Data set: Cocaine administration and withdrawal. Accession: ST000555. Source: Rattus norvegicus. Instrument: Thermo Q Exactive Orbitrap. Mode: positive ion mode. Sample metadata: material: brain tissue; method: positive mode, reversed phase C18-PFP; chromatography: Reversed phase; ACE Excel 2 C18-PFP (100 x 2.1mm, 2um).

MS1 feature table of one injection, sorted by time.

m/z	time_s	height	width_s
474.0	87	4.0e4	2
299.9	87	3.8e4	3
313.1	87	3.8e4	4
943.7	88	1.1e5	2
700.0	88	1.1e5	2
406.8	88	8.6e4	4
511.8	88	3.2e4	3
192.1	88	1.1e5	2
237.1	88	3.7e4	2
657.5	88	3.4e4	1
476.7	88	8.7e4	3
389.7	88	4.8e4	2
288.2	88	3.7e4	2
315.3	88	3.2e4	2
319.0	88	3.1e4	2
96.1	89	1.3e5	8
346.1	89	6.9e4	3
216.3	89	3.0e4	2
186.1	89	3.6e4	2
235.1	89	3.3e4	3
439.9	90	6.0e4	2
566.8	90	5.3e4	1
293.8	90	4.0e4	3
152.1	90	3.1e4	2
551.1	90	1.2e5	1
176.2	90	9.8e4	1
819.4	90	8.5e4	2
819.9	90	5.5e4	3
399.1	90	8.1e4	3
431.1	90	7.5e4	2
698.5	91	8.6e4	2
138.3	91	7.1e4	2
564.7	91	6.9e4	2
417.7	91	4.2e4	2
89.3	91	1.1e5	2
398.6	91	4.7e4	4
561.7	91	4.5e4	2
297.1	92	3.2e4	4
375.1	92	9.4e4	2
438.1	92	3.8e4	3
